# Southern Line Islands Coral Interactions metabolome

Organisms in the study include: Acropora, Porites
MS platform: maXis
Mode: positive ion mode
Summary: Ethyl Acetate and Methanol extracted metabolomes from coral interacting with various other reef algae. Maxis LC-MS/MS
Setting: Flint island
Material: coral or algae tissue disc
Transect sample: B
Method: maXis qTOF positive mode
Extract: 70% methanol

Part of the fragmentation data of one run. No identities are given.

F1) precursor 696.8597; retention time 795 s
165.0873 | 43,
217.0270 | 43,
220.9293 | 47,
226.9545 | 38,
237.1499 | 51,
260.8871 | 40,
277.1419 | 39,
288.9201 | 97,
289.9261 | 77,
290.9270 | 47,
300.9103 | 47,
311.2840 | 41,
321.2037 | 43,
333.1117 | 38,
350.8967 | 54,
357.1642 | 48,
423.1874 | 44,
424.8986 | 100,
429.1615 | 63,
431.2668 | 60,
467.2566 | 40,
489.1737 | 38,
513.2150 | 38,
565.4105 | 43,
661.4048 | 40,
664.8541 | 43,
693.3162 | 44,
693.9347 | 39

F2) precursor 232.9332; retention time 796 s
59.8934 | 15,
95.9175 | 13,
96.9259 | 29,
112.9269 | 24,
113.9056 | 18,
120.9531 | 13,
130.0758 | 22,
130.9330 | 24,
140.8900 | 25,
140.9184 | 64,
148.9055 | 29,
148.9419 | 21,
151.0112 | 29,
151.1164 | 22,
158.9286 | 100,
161.9594 | 18,
175.0294 | 21,
180.9317 | 17,
184.8939 | 22,
187.8856 | 27,
191.8842 | 16,
194.9539 | 22,
198.9452 | 14,
208.9264 | 23,
212.1522 | 20,
215.0639 | 19,
228.9948 | 27,
229.0701 | 19

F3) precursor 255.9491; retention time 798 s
100.9526 | 25,
112.9244 | 46,
130.9309 | 21,
133.9083 | 30,
139.8880 | 29,
140.9156 | 70,
141.9719 | 21,
142.9983 | 23,
158.9264 | 100,
159.1202 | 37,
160.9279 | 24,
165.8966 | 23,
171.1049 | 23,
174.8875 | 24,
176.9366 | 70,
177.0232 | 23,
178.9378 | 20,
179.1109 | 32,
186.8996 | 28,
198.1771 | 30,
199.9603 | 30,
212.1584 | 36,
215.9028 | 34,
232.9243 | 32,
234.9608 | 27,
250.9387 | 26,
252.8778 | 23,
254.1771 | 22

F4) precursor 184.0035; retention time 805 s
97.9930 | 18,
98.9616 | 69,
101.9515 | 48,
102.9279 | 24,
106.9627 | 32,
116.9704 | 100,
117.9298 | 18,
118.9674 | 21,
120.9532 | 23,
126.9723 | 23,
127.9442 | 35,
134.9443 | 23,
138.9643 | 18,
142.0217 | 21,
154.9773 | 21,
156.9808 | 36,
158.9645 | 25,
162.9006 | 7,
169.0750 | 31,
170.9122 | 22,
177.9805 | 19

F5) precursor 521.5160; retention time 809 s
223.0647 | 44,
241.1329 | 41,
263.1942 | 44,
300.8899 | 49,
301.1489 | 43,
305.0887 | 47,
313.1298 | 52,
329.0633 | 47,
389.2391 | 40,
404.7077 | 37,
406.8366 | 39,
410.9255 | 47,
425.8369 | 54,
442.4841 | 100,
449.9491 | 48,
450.2658 | 47,
451.4998 | 52,
453.1549 | 43,
453.4939 | 56,
459.2807 | 54,
464.3490 | 37,
466.2638 | 72,
480.9728 | 38,
484.2969 | 57,
498.4798 | 66,
503.1208 | 42,
507.4874 | 49,
508.0068 | 62

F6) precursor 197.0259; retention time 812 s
106.9921 | 53,
107.0822 | 23,
118.9610 | 20,
120.9555 | 100,
121.0737 | 6,
135.9404 | 26,
138.9637 | 86,
140.9097 | 17,
140.9564 | 26,
153.0193 | 31,
156.9696 | 28,
158.9696 | 52,
173.0290 | 30,
174.8665 | 30,
174.9805 | 34,
175.1166 | 13,
175.9816 | 27,
184.9214 | 39

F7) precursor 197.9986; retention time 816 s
96.9319 | 25,
106.9925 | 27,
113.9417 | 23,
116.9720 | 27,
120.9517 | 53,
121.9489 | 32,
122.9493 | 94,
123.0791 | 20,
132.9035 | 26,
134.9072 | 14,
136.9329 | 29,
138.9566 | 58,
139.9538 | 9,
140.9637 | 29,
156.9704 | 98,
157.9747 | 11,
158.9710 | 63,
174.9728 | 100,
174.9910 | 37,
175.9707 | 15,
176.9781 | 18,
190.8931 | 24,
194.9067 | 36,
194.9901 | 28

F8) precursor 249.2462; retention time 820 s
97.9929 | 33,
100.0068 | 41,
119.0216 | 36,
130.0070 | 64,
135.0537 | 100,
136.0493 | 41,
136.0725 | 36,
142.0145 | 32,
146.9569 | 31,
148.0229 | 39,
150.9086 | 32,
156.0271 | 33,
162.9336 | 33,
162.9844 | 36,
164.1120 | 36,
166.9877 | 31,
177.9114 | 39,
178.0840 | 41,
181.9184 | 37,
182.9157 | 36,
183.9265 | 37,
192.9141 | 41,
196.9181 | 36,
202.0255 | 39,
206.0939 | 41,
208.9438 | 63,
216.9391 | 40,
226.9534 | 66

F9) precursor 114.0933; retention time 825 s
101.9490 | 30,
114.0918 | 100

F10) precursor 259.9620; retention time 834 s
101.9509 | 27,
117.9601 | 31,
136.9215 | 46,
138.9175 | 100,
143.9686 | 39,
154.9278 | 28,
172.9428 | 34,
176.9333 | 26,
188.8802 | 8,
190.8960 | 14,
198.9167 | 89,
199.9180 | 21,
210.8818 | 23,
211.9178 | 33,
217.9312 | 15,
218.9520 | 37,
220.9000 | 9,
228.9019 | 15,
234.9547 | 24,
236.9327 | 30,
236.9541 | 57,
237.9500 | 30,
240.9135 | 26,
254.8788 | 31,
254.9582 | 25,
256.8175 | 8

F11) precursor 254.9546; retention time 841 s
62.9927 | 33,
95.0859 | 44,
115.0043 | 43,
124.9987 | 38,
135.9775 | 56,
140.9187 | 45,
141.1479 | 52,
142.9151 | 37,
144.9231 | 62,
151.0826 | 45,
160.9155 | 45,
168.9745 | 38,
177.9040 | 40,
180.9272 | 38,
182.9163 | 34,
183.9168 | 37,
184.9137 | 32,
185.9319 | 57,
186.9355 | 37,
186.9845 | 52,
193.9169 | 45,
194.9159 | 42,
198.9362 | 31,
204.9393 | 71,
209.9299 | 38,
216.8375 | 34,
234.9526 | 100,
235.9666 | 44
